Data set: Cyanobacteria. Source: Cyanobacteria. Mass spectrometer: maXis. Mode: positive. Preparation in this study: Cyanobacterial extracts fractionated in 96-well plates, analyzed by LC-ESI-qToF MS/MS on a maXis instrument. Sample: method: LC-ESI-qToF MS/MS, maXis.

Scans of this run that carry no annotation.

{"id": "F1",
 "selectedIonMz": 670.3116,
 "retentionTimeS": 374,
 "peaks": [[281.1549,36],[331.1860,43],[350.2091,43],[359.2097,50],[413.2119,37],[419.1884,35],[517.7148,38],[553.2392,55],[567.2242,56],[568.2256,45],[582.2512,100],[583.2450,50],[583.5377,35],[661.2172,36]]}

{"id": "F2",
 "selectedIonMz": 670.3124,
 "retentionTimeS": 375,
 "peaks": [[257.1368,56],[371.1691,59],[523.2277,76],[534.2253,53],[538.8007,54],[553.2590,72],[554.2383,62],[566.2279,100],[567.2133,69],[568.2368,68],[580.2155,61],[582.2512,98],[583.2516,71],[668.2430,56]]}

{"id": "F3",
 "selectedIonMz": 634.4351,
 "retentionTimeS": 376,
 "peaks": [[133.0865,14],[149.0989,9],[247.2069,14],[291.2301,15],[309.1945,9],[335.2548,9],[485.3492,7],[491.2864,12],[492.2855,8],[553.3002,9],[617.4252,100],[618.4271,47],[619.4351,8],[631.4074,14]]}

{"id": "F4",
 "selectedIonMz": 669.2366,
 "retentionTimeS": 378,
 "peaks": [[505.2280,7],[511.2327,11],[518.1922,7],[533.2184,15],[539.2272,14],[553.2451,58],[554.2485,36],[555.2504,12],[565.2410,13],[567.2245,63],[568.2256,16],[582.2475,100],[583.2479,51],[667.2396,23]]}

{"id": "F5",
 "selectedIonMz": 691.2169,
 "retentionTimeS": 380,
 "peaks": [[317.2289,31],[366.1592,29],[518.2443,34],[532.2513,31],[544.2441,31],[545.1967,34],[550.2278,47],[559.3189,32],[587.2156,100],[588.2271,48],[590.2485,44],[601.2705,34],[626.9496,32],[689.4642,41]]}

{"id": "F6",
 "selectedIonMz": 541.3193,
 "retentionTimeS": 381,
 "peaks": [[221.1447,55],[247.2044,44],[283.2346,43],[339.2058,41],[409.2932,41],[459.3848,41],[461.2294,46],[483.1671,43],[498.4930,45],[499.3198,51],[501.2384,58],[505.3370,46],[509.9916,46],[538.2542,100]]}

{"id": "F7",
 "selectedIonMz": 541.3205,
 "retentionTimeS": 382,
 "peaks": [[133.0903,53],[200.9720,52],[251.0933,52],[256.1485,42],[259.0360,74],[294.9146,56],[416.0649,48],[457.2330,52],[497.1384,43],[498.4928,67],[529.3674,100],[538.3206,43],[538.5053,43],[539.2661,55]]}

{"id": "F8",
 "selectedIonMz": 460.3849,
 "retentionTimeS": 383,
 "peaks": [[194.9962,33],[199.0938,100],[211.0635,35],[218.0862,35],[253.1125,36],[359.1632,44],[375.1830,36],[375.2215,33],[377.1974,35],[391.2608,32],[420.1914,36],[441.3202,48],[457.2694,33],[457.7098,41]]}

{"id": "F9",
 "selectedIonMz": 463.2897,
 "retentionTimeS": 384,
 "peaks": [[134.0170,11],[188.0992,14],[301.0569,11],[324.2038,20],[331.2437,13],[339.1638,11],[340.6878,13],[366.0716,11],[390.0489,11],[397.1917,13],[419.1815,21],[460.3983,83],[461.4021,100],[461.4612,12]]}

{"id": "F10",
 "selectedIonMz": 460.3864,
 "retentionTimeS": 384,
 "peaks": [[133.1016,54],[142.0622,55],[157.0500,59],[165.0942,54],[298.8887,51],[315.1755,56],[316.1887,76],[319.2170,61],[389.2161,56],[419.1823,80],[420.1924,52],[441.3101,73],[441.3376,100],[457.7860,57]]}

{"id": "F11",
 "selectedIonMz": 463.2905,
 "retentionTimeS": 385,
 "peaks": [[155.0678,8],[244.9722,8],[323.2032,13],[324.2008,9],[331.1031,8],[337.1643,9],[377.2000,16],[383.2181,8],[419.1811,8],[420.1813,11],[454.3060,8],[460.3990,100],[461.2881,9],[461.4031,58]]}

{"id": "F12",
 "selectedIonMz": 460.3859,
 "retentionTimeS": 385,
 "peaks": [[127.0384,58],[166.0856,67],[171.0631,99],[243.1272,56],[257.0733,56],[298.1053,72],[315.1777,100],[316.1861,75],[337.1637,75],[377.1958,63],[419.1785,82],[422.2995,58],[423.1670,57],[442.3429,58]]}

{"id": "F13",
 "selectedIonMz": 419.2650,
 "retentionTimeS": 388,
 "peaks": [[99.0775,43],[121.0663,43],[121.1076,45],[149.0222,44],[189.1626,47],[202.1020,45],[216.9238,43],[245.1152,50],[292.1355,51],[298.1015,48],[309.7553,45],[332.3423,52],[397.2553,53],[417.1532,100]]}

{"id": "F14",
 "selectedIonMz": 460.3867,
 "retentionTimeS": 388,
 "peaks": [[156.0733,43],[165.0960,29],[212.1345,29],[227.1273,35],[315.1825,100],[316.1937,36],[337.1711,34],[408.2225,31],[409.1680,36],[425.8810,39],[426.1357,30],[429.2637,30],[441.3265,53],[442.3268,35]]}

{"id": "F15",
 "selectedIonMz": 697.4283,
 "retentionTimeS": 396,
 "peaks": [[226.9537,100],[244.1226,85],[267.1190,69],[332.2049,66],[362.1835,65],[441.7529,68],[445.9079,77],[449.0233,65],[533.2031,79],[585.6315,69],[609.2918,69],[610.2501,69],[623.2792,68],[629.2881,88]]}

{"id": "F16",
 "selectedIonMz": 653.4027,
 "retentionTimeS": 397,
 "peaks": [[158.9719,35],[227.9626,37],[259.1104,30],[271.0861,30],[306.2634,29],[323.2346,36],[345.0226,30],[517.1956,31],[550.6094,34],[583.2893,32],[611.2889,32],[637.2227,31],[637.7869,29],[651.2375,100]]}

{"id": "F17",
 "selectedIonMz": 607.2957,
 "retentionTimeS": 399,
 "peaks": [[133.0902,25],[230.9949,31],[235.1483,21],[260.1454,22],[261.2207,22],[356.0169,27],[381.2999,100],[382.3036,59],[387.1656,21],[427.2704,21],[538.9589,26],[588.4149,24],[604.4292,53],[605.4361,73]]}

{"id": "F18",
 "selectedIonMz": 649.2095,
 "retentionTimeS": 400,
 "peaks": [[159.0769,61],[283.1239,61],[321.2437,78],[331.2295,56],[352.2082,68],[357.1105,56],[497.2049,64],[520.1945,65],[530.1876,59],[551.1591,64],[605.1959,85],[617.4288,59],[634.2081,100],[636.2070,70]]}

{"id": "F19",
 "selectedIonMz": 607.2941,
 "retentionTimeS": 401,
 "peaks": [[133.0258,49],[171.1270,50],[310.1650,41],[381.2961,100],[382.2983,47],[530.8105,41],[535.2490,41],[566.2113,47],[587.4198,87],[604.4220,65],[604.4548,59],[604.5347,49],[605.4099,83],[605.4568,49]]}

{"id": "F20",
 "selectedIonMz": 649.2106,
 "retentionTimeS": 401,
 "peaks": [[226.9532,36],[257.1302,39],[270.0441,37],[408.3992,35],[505.7300,43],[542.7063,40],[546.1781,42],[589.2113,47],[606.2143,95],[618.1998,55],[622.2280,100],[632.4500,57],[634.2004,70],[639.8218,55]]}

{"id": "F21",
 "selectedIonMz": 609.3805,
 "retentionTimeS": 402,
 "peaks": [[142.9415,29],[170.0979,27],[173.0776,28],[218.0540,28],[230.9984,33],[357.2839,27],[381.3031,48],[404.9147,28],[473.1970,27],[541.8263,31],[587.1978,28],[606.4105,44],[606.4481,49],[607.3107,100]]}

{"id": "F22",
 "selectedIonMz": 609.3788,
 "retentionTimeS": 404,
 "peaks": [[217.0970,63],[271.1412,63],[280.0117,71],[347.1694,60],[437.2101,64],[439.7221,59],[455.8300,69],[518.8524,70],[549.2548,64],[589.6984,65],[592.8342,63],[606.4481,78],[607.3090,100],[607.4213,66]]}

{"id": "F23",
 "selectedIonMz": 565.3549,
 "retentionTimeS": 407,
 "peaks": [[136.0873,57],[139.0776,68],[155.0714,60],[178.1200,76],[185.0712,62],[281.1553,50],[288.9101,66],[291.1979,54],[356.9080,50],[453.2252,50],[478.2804,50],[485.9977,51],[494.2697,100],[544.4291,67]]}

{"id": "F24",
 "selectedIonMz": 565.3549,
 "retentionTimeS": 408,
 "peaks": [[158.9617,93],[175.0838,68],[177.1148,61],[186.0825,65],[215.1398,55],[297.1201,71],[339.2904,57],[345.0148,66],[362.9276,100],[371.1697,57],[430.9402,60],[465.2420,62],[482.3323,57],[549.3298,59]]}

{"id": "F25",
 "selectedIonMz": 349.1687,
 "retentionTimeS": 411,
 "peaks": [[151.9884,48],[186.9707,50],[189.9789,51],[220.1431,100],[220.9548,56],[221.1470,52],[248.2061,43],[270.3088,44],[301.1744,73],[324.8919,52],[329.0592,63],[347.1340,46],[347.2073,71],[347.2477,66]]}

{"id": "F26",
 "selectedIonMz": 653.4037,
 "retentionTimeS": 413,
 "peaks": [[278.1490,24],[383.4695,25],[437.1788,28],[520.1764,32],[549.1273,24],[554.3021,25],[568.1835,100],[569.2023,29],[573.1935,26],[596.1614,31],[638.4022,25],[645.2159,24],[649.4601,28],[651.2609,39]]}

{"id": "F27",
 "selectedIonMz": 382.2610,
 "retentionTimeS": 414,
 "peaks": [[133.1107,49],[139.0186,55],[145.0643,52],[285.1095,53],[289.1935,47],[290.1915,66],[313.1690,51],[331.7291,49],[335.1906,68],[339.1796,48],[341.2152,53],[353.2077,100],[375.1478,56],[380.2455,49]]}

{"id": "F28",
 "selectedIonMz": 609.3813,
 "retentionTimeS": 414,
 "peaks": [[142.0740,54],[245.8696,45],[287.0484,44],[290.1793,42],[305.2044,42],[341.2029,100],[360.9112,42],[396.3313,42],[461.2543,43],[505.2199,54],[553.0244,60],[553.3707,53],[573.3466,44],[575.4023,45]]}

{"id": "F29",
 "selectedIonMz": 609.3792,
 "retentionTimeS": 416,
 "peaks": [[186.9246,85],[187.1124,86],[227.1211,78],[269.1323,76],[308.1983,71],[376.2008,73],[461.2799,80],[471.1591,76],[484.1510,71],[511.1914,78],[515.1317,75],[539.1638,100],[541.1403,95],[543.3926,78]]}

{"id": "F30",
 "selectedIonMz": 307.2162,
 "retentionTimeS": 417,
 "peaks": [[119.0882,16],[121.0990,21],[133.1018,17],[193.0586,16],[199.0525,21],[232.0640,16],[242.1117,23],[270.1198,19],[275.1046,18],[286.1622,16],[289.2042,18],[305.1577,100],[305.2072,63],[305.2919,16]]}

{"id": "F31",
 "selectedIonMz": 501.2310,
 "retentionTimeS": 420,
 "peaks": [[173.0802,17],[187.1536,11],[226.9434,15],[243.2129,15],[321.1806,17],[322.1844,12],[353.2120,12],[381.2046,67],[382.2043,16],[413.2354,13],[415.2213,11],[441.2231,100],[442.2247,22],[443.2308,17]]}

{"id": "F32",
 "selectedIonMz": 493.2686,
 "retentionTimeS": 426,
 "peaks": [[111.0851,12],[201.1340,19],[209.1396,10],[215.1456,12],[228.1501,12],[229.1589,10],[271.2091,11],[281.1877,25],[288.9286,13],[299.2021,100],[300.2050,28],[341.2124,12],[359.2195,39],[440.6536,9]]}

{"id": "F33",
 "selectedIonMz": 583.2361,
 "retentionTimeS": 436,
 "peaks": [[226.9575,26],[289.1780,27],[368.9027,26],[518.1948,25],[524.2364,25],[525.2271,28],[539.2264,32],[540.2390,66],[554.2450,28],[556.2589,25],[567.2581,42],[568.2369,100],[581.3122,44],[581.3683,37]]}

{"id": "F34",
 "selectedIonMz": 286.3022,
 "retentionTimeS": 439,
 "peaks": [[105.0668,85],[170.8122,49],[175.1125,64],[183.0944,64],[240.0843,67],[241.1463,49],[260.1049,67],[268.2975,100],[284.2977,82],[284.3346,37]]}

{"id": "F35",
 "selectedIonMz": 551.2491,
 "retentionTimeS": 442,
 "peaks": [[188.0556,43],[233.1018,41],[422.2072,51],[449.1913,50],[450.2432,59],[451.2505,58],[461.2276,54],[462.2256,78],[463.2104,100],[464.2178,65],[465.2197,52],[482.2702,41],[493.2603,41],[523.2668,80]]}

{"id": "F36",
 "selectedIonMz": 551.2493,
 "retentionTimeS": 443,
 "peaks": [[170.0848,21],[173.0828,21],[209.1164,21],[222.9089,22],[371.1809,24],[450.2131,38],[450.2460,33],[461.2326,64],[463.2175,100],[464.2048,30],[493.2649,43],[507.2671,31],[523.2681,26],[524.4615,22]]}

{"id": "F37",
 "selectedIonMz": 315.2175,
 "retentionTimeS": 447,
 "peaks": [[109.1032,79],[125.1399,71],[150.0663,85],[175.0782,76],[176.0328,75],[222.0926,66],[229.1021,81],[251.0679,63],[277.0983,69],[283.1807,78],[290.1133,69],[299.1125,66],[311.2246,71],[313.2117,100]]}

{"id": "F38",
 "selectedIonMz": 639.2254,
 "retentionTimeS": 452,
 "peaks": [[493.2206,39],[494.2254,15],[503.2036,31],[504.2086,20],[507.2277,16],[524.2322,18],[537.2193,19],[539.2628,15],[552.1219,17],[552.2326,100],[553.2405,45],[565.2044,17],[566.2123,17],[637.4695,16]]}

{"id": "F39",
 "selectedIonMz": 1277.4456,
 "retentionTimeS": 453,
 "peaks": [[242.9357,4],[274.1839,4],[397.0648,5],[404.6514,5],[409.1235,4],[467.7699,6],[552.2214,7],[611.2454,11],[639.2432,100],[640.2461,48],[640.7081,5],[641.2480,20],[643.8252,5],[930.5432,5]]}

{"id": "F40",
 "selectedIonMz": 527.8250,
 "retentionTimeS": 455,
 "peaks": [[149.0974,82],[209.0528,81],[276.1581,81],[276.2015,76],[317.1509,89],[412.2330,73],[417.7346,77],[456.2397,100],[457.2581,77],[458.7573,73],[460.3017,98],[515.2628,81],[519.8328,73],[527.8271,77]]}

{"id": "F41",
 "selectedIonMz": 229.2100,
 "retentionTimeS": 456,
 "peaks": [[93.0719,52],[103.0739,70],[117.0937,38],[121.1003,54],[131.1098,38],[139.1080,62],[145.1207,100],[149.1296,48],[159.1373,36],[163.9418,48],[174.1539,36],[186.9564,36],[187.1723,54],[227.1092,39]]}

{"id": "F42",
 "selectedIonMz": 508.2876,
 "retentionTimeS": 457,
 "peaks": [[95.0873,55],[105.0709,66],[117.1005,54],[133.1201,53],[147.0826,63],[210.1133,54],[220.9346,53],[371.2996,58],[434.2361,100],[448.1335,53],[484.1254,58],[497.3161,53],[497.7155,54],[504.8582,70]]}

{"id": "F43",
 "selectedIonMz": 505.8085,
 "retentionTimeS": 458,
 "peaks": [[101.0565,60],[111.0414,57],[158.9590,60],[176.9927,54],[177.0880,58],[251.0285,62],[270.9904,56],[272.1481,60],[284.1697,57],[304.8989,57],[342.2216,53],[434.2383,100],[453.2542,63],[456.2207,67]]}

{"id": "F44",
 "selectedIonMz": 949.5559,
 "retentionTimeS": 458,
 "peaks": [[148.9834,63],[171.0621,73],[271.1149,74],[300.9984,77],[304.0966,71],[405.9820,71],[587.2599,68],[601.1247,66],[643.2452,85],[788.5074,65],[857.0247,69],[888.7457,74],[945.6152,100],[946.5365,90]]}

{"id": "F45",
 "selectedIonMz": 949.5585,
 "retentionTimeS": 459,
 "peaks": [[97.0674,100],[213.0140,77],[269.1917,91],[325.0650,68],[372.9892,65],[375.8196,70],[381.2017,67],[439.3385,65],[695.1052,67],[772.5286,64],[809.6384,65],[823.2979,65],[882.5690,70],[944.6281,67]]}

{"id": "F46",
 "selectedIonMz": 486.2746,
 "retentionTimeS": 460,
 "peaks": [[195.1232,89],[244.1288,74],[320.6878,69],[350.8876,74],[354.0898,62],[362.1986,58],[412.2297,66],[412.7188,81],[419.2167,58],[461.7555,65],[483.3379,66],[483.7700,65],[483.7954,100],[484.3360,61]]}

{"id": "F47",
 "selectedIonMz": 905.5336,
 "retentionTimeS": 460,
 "peaks": [[148.9228,66],[226.9537,100],[242.9269,59],[287.1450,80],[381.2793,68],[390.1243,69],[405.8059,66],[414.1595,58],[455.3119,62],[475.1847,65],[585.2462,74],[602.8734,58],[795.0266,61],[817.6028,64]]}

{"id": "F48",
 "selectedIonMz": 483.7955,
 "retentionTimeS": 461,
 "peaks": [[127.0800,32],[154.0890,45],[168.0664,30],[264.9214,31],[265.9850,43],[291.1910,36],[298.1672,32],[311.2497,36],[330.9944,41],[384.2931,32],[396.2489,33],[412.2315,36],[481.2642,100],[482.2657,79]]}

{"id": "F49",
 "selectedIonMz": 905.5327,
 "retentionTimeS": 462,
 "peaks": [[220.9319,47],[226.9522,100],[227.1459,53],[288.9269,49],[294.9320,44],[317.2119,47],[335.2225,53],[420.8857,45],[508.8645,45],[596.4308,47],[618.2409,45],[838.8116,44],[901.5893,93],[902.5291,47]]}

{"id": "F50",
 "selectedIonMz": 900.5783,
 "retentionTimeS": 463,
 "peaks": [[237.1278,69],[255.1496,69],[262.2236,69],[354.2734,73],[393.2637,75],[430.1927,80],[449.8799,77],[469.3132,70],[544.8006,100],[636.7863,75],[696.8433,100],[810.7659,73],[835.4028,83],[898.6328,75]]}

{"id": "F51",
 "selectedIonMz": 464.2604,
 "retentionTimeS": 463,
 "peaks": [[121.0662,66],[133.0858,72],[158.0195,72],[199.1227,76],[223.0668,69],[269.1786,64],[307.1726,87],[311.2883,73],[340.0165,73],[384.9059,75],[395.0257,73],[461.7623,64],[462.2436,100],[462.3741,94]]}

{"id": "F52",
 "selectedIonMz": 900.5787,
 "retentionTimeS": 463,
 "peaks": [[151.0726,76],[179.1040,65],[226.9537,100],[254.9906,69],[265.1676,74],[294.9421,66],[305.2120,81],[388.1848,66],[430.9111,94],[464.9942,68],[823.9089,66],[834.1776,82],[846.9177,76],[898.5919,96]]}

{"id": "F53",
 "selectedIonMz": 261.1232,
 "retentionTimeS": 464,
 "peaks": [[96.9163,87],[109.1053,58],[158.9714,69],[161.0508,64],[208.1704,68],[220.9314,64],[229.0870,82],[232.9043,73],[237.1329,58],[239.1692,62],[258.1973,61],[258.2842,77],[259.0519,64],[259.2851,100]]}

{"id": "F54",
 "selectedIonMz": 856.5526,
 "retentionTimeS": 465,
 "peaks": [[105.0688,66],[266.9234,70],[314.0609,69],[341.2943,85],[375.2058,76],[377.1822,79],[403.7072,68],[441.2671,68],[470.8916,79],[625.2766,72],[798.4240,70],[828.6444,72],[839.5524,87],[840.5458,100]]}

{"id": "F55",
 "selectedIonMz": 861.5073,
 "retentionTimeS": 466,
 "peaks": [[149.0172,43],[155.1082,43],[226.9513,62],[430.9020,46],[748.4070,46],[754.4408,48],[781.0081,48],[783.5630,45],[810.3279,60],[815.1278,54],[857.5762,92],[858.5695,68],[859.5408,100],[859.6771,69]]}

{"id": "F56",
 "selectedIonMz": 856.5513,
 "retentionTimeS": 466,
 "peaks": [[129.0844,77],[133.0809,86],[158.9599,66],[226.9511,100],[229.1472,75],[243.9294,86],[327.2209,75],[381.2903,84],[398.3070,67],[570.3199,80],[600.7924,69],[609.8901,98],[761.3333,77],[839.5577,92]]}

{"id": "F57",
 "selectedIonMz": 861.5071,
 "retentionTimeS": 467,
 "peaks": [[226.9468,92],[289.1465,73],[313.2750,57],[355.1500,62],[362.9274,57],[442.2461,78],[602.8727,58],[609.3402,90],[667.2798,60],[762.7952,62],[829.4528,60],[846.3550,71],[858.5777,79],[859.5370,100]]}

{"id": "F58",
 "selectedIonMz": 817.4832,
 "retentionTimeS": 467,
 "peaks": [[147.1187,28],[155.0612,31],[158.9740,34],[230.9918,27],[299.1643,31],[346.3242,29],[398.8914,31],[399.0027,29],[448.9890,29],[458.2633,27],[560.8637,29],[739.5538,28],[813.5269,30],[815.5079,100]]}

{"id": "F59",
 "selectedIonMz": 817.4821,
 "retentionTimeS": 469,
 "peaks": [[129.9974,33],[133.0948,32],[160.0423,35],[171.0933,31],[175.0968,31],[200.9494,31],[257.1369,30],[382.2939,30],[395.9238,35],[741.8614,31],[813.5565,39],[814.4770,41],[815.3900,31],[815.5067,100]]}

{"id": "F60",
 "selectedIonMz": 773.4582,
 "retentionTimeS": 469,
 "peaks": [[158.9690,85],[226.9539,97],[236.1351,49],[321.1653,49],[343.2275,51],[352.9856,59],[406.2267,57],[458.8473,64],[461.2207,57],[522.1575,55],[598.8189,53],[688.3784,74],[767.9765,57],[771.4848,100]]}

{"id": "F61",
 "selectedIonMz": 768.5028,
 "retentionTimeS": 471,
 "peaks": [[133.0879,60],[175.1019,48],[179.1038,66],[200.1150,66],[232.0819,53],[233.1929,90],[257.1686,52],[260.9324,59],[283.1070,52],[313.2714,62],[498.8884,48],[556.9348,57],[751.4911,100],[766.8899,53]]}

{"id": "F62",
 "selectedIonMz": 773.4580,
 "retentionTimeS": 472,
 "peaks": [[158.9739,34],[163.1133,30],[171.0646,38],[226.9498,45],[256.1580,35],[430.9126,41],[463.3257,34],[502.9816,34],[549.2589,33],[593.2456,35],[639.7568,35],[687.3672,39],[769.5218,58],[771.4822,100]]}

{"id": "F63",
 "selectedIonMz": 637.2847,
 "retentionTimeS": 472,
 "peaks": [[315.1624,26],[473.2368,30],[501.2736,27],[520.2218,24],[547.2686,54],[550.2181,26],[573.2278,31],[573.2604,31],[578.2874,26],[605.2753,100],[606.2958,22],[618.5269,24],[634.4630,24],[635.4598,21]]}

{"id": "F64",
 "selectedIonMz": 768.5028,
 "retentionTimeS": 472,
 "peaks": [[133.0856,63],[141.0511,67],[177.1171,64],[226.9455,92],[233.1938,62],[265.9684,67],[289.2209,67],[301.1641,66],[316.1984,67],[430.9146,100],[463.2444,82],[530.7879,64],[560.8306,63],[724.7556,70]]}

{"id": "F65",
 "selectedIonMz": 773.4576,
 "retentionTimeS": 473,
 "peaks": [[105.0689,27],[150.9746,28],[158.9715,28],[200.1067,30],[226.9479,85],[263.1361,31],[430.9110,67],[437.3047,28],[566.8865,33],[685.3218,29],[755.5625,31],[770.4603,33],[771.2726,29],[771.4877,100]]}

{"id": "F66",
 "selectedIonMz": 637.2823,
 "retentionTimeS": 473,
 "peaks": [[121.1011,27],[165.1276,26],[421.2323,31],[476.2058,31],[532.2383,35],[546.2598,30],[547.2660,37],[561.3163,29],[573.2397,26],[577.2802,34],[578.2936,40],[605.2776,38],[606.2752,100],[634.4514,54]]}

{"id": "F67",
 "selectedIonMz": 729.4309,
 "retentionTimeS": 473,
 "peaks": [[226.9494,36],[243.1314,42],[287.1465,36],[367.1465,33],[391.1978,37],[512.2816,37],[533.2210,31],[550.2157,40],[643.3562,34],[696.7950,32],[708.7026,32],[725.5251,38],[727.4672,100],[727.6788,38]]}

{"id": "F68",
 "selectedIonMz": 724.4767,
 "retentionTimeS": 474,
 "peaks": [[135.0837,64],[149.1000,74],[214.1132,61],[237.1256,62],[305.1700,72],[305.2534,62],[321.2045,62],[329.9232,61],[365.9044,68],[443.3476,69],[444.8532,62],[562.4533,65],[708.4665,79],[721.4611,100]]}

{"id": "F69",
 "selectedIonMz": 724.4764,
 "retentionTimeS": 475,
 "peaks": [[120.0523,98],[126.0278,88],[133.0881,86],[158.9592,71],[199.0976,79],[226.9484,83],[269.1886,71],[330.9330,72],[335.2372,100],[424.1012,74],[440.2318,93],[492.9193,76],[555.1808,72],[705.4543,83]]}

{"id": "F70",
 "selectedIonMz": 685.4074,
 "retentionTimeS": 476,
 "peaks": [[120.9897,32],[122.0802,34],[213.9769,27],[216.9244,27],[301.1696,34],[342.1971,33],[344.2172,27],[353.2557,30],[354.2749,26],[358.8737,26],[504.7477,31],[568.8257,28],[665.4681,28],[683.4255,100]]}

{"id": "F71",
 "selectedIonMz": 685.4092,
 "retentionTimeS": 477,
 "peaks": [[141.0514,30],[142.0577,24],[200.1042,28],[210.0761,26],[211.1100,24],[226.9570,42],[281.0952,28],[347.0102,24],[399.2140,24],[461.8669,29],[504.4163,24],[631.4440,24],[640.8507,26],[683.4355,100]]}

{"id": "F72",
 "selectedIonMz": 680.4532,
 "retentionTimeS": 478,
 "peaks": [[133.0826,82],[171.0362,100],[294.2181,75],[296.1089,77],[298.9101,80],[328.0141,80],[335.2335,87],[371.1697,75],[393.1650,74],[405.9103,92],[471.3677,75],[598.3230,77],[663.4399,98],[678.4626,74]]}

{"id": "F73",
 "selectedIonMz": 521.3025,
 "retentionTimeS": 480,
 "peaks": [[111.0419,100],[133.0900,54],[189.0912,59],[194.9982,88],[233.0468,58],[238.1267,54],[251.0297,54],[407.8199,57],[460.2372,67],[485.7768,52],[518.2639,56],[518.3613,53],[519.2954,68],[519.3528,82]]}

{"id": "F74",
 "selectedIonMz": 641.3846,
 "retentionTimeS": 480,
 "peaks": [[170.0974,33],[236.1438,33],[284.2664,35],[312.2608,31],[371.1493,35],[393.8705,31],[419.3543,33],[523.2349,29],[539.0632,34],[546.0817,35],[555.2446,38],[614.8292,39],[628.7393,32],[639.4099,100]]}

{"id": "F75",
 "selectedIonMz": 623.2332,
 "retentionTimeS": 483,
 "peaks": [[433.2453,31],[475.2488,28],[477.2260,78],[478.2323,41],[491.2065,100],[492.2124,81],[501.2235,44],[519.2355,54],[536.2436,75],[537.2408,61],[551.2630,36],[563.2287,32],[563.2696,28],[621.2321,50]]}

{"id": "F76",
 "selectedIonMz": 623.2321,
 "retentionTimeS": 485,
 "peaks": [[477.2321,38],[491.2064,100],[492.2099,33],[493.2113,13],[493.2551,14],[501.2301,20],[519.2403,18],[521.2098,23],[524.2437,14],[536.2396,92],[537.2457,38],[538.2495,15],[563.2278,28],[579.2562,13]]}

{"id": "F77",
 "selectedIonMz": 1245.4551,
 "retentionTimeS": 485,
 "peaks": [[158.9592,7],[209.0417,6],[383.9459,9],[430.0233,7],[491.2075,6],[564.2405,7],[623.2484,100],[624.2557,64],[625.2612,18],[627.7582,7],[697.8888,9],[726.0966,6],[869.4744,8],[890.0343,7]]}

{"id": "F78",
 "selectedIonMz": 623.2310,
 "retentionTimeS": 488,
 "peaks": [[135.0026,39],[451.2156,56],[477.2265,43],[478.2253,40],[491.2029,72],[492.2110,39],[493.2693,52],[494.2581,50],[503.2467,37],[536.2398,100],[537.2479,51],[538.2529,54],[565.2453,44],[607.2419,39]]}

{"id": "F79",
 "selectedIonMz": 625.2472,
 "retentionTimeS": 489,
 "peaks": [[451.2097,59],[452.2167,45],[465.2255,51],[466.2320,58],[467.2467,32],[493.2606,36],[494.2634,31],[503.2423,32],[537.2540,42],[538.2577,100],[539.2632,35],[565.2415,71],[566.2451,46],[623.2498,62]]}

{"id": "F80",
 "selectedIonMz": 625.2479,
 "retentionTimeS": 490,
 "peaks": [[451.2120,57],[452.2184,41],[465.2240,59],[466.2377,52],[493.2546,56],[503.2411,65],[504.2467,40],[521.2575,74],[523.2317,42],[538.2563,81],[539.2614,52],[565.2448,84],[566.2496,55],[623.2554,100]]}

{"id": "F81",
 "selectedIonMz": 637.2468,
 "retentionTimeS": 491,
 "peaks": [[166.0933,22],[210.9480,26],[226.9582,22],[362.9243,22],[430.8965,35],[516.2197,26],[518.2318,29],[544.2090,31],[545.2148,28],[546.2312,28],[547.2484,25],[548.2082,39],[550.2212,38],[635.2486,100]]}

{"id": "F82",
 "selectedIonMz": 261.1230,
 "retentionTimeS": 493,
 "peaks": [[141.1601,53],[156.8883,54],[161.9591,51],[162.9764,80],[177.0724,51],[181.1582,71],[184.9169,49],[192.9177,68],[220.1014,53],[241.0694,58],[259.0962,53],[259.2190,100],[259.2831,48]]}

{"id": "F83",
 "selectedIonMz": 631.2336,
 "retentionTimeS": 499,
 "peaks": [[158.9742,28],[214.1280,34],[267.2069,30],[424.8940,51],[430.9102,27],[446.9004,27],[533.2546,28],[537.2269,100],[538.2207,31],[552.2350,31],[582.2123,33],[599.2385,29],[613.2493,28],[629.3552,48]]}

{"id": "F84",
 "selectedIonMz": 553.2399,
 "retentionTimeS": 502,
 "peaks": [[226.1866,20],[226.9565,27],[231.0796,21],[364.2958,26],[474.4919,25],[486.8617,28],[493.9928,20],[503.3836,22],[534.2233,23],[550.3156,27],[550.4600,26],[551.2292,19],[551.3525,100],[551.5657,20]]}

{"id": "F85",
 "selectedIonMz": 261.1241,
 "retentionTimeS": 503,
 "peaks": [[130.0880,54],[191.8820,46],[235.8871,47],[235.9697,56],[241.8884,47],[250.0880,91],[258.1013,44],[259.0453,47],[259.0749,100],[259.1135,52],[259.2789,61]]}

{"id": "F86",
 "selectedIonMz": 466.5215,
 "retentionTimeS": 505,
 "peaks": [[218.1299,77],[237.1081,100],[258.1586,66],[276.0024,80],[309.2717,84],[329.1314,73],[351.8454,79],[391.2128,73],[399.9447,68],[429.2301,71],[463.2717,79],[463.7664,82],[464.2594,66],[464.7830,93]]}

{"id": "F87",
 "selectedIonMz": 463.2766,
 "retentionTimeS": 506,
 "peaks": [[128.9532,75],[166.0954,74],[195.0987,62],[214.2468,70],[215.0953,74],[242.2814,61],[242.9355,69],[270.3154,80],[282.8991,62],[308.1876,59],[353.2766,67],[385.2172,70],[397.2071,69],[419.7542,100]]}

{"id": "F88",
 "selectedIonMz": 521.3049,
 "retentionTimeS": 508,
 "peaks": [[143.0674,73],[194.9998,100],[231.1552,61],[252.0307,64],[267.0471,56],[269.1881,60],[289.1532,66],[414.7830,65],[450.2719,59],[476.8835,65],[487.2877,69],[496.2690,63],[503.2541,73],[518.7976,75]]}

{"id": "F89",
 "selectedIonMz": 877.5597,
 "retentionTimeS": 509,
 "peaks": [[158.9637,82],[226.9547,84],[294.9448,81],[364.8957,86],[383.3135,82],[430.9100,86],[447.9178,89],[548.4889,82],[581.6729,93],[595.3068,86],[823.7240,100],[873.6384,98],[874.5558,86],[874.8972,89]]}

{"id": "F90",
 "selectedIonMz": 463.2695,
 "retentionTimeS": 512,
 "peaks": [[111.0453,75],[207.0495,93],[227.1967,82],[242.2884,79],[291.2216,75],[355.7396,86],[389.2164,100],[400.2365,89],[404.1639,96],[420.3510,91],[429.2850,89],[432.3046,77],[433.2485,81],[461.2661,82]]}

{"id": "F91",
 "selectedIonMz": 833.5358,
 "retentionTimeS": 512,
 "peaks": [[133.0857,44],[145.0933,54],[214.0464,48],[226.9498,100],[313.2768,53],[388.2553,57],[409.3536,45],[413.3416,51],[557.7531,49],[566.8897,83],[645.4312,60],[730.5382,50],[829.6370,62],[830.5862,48]]}
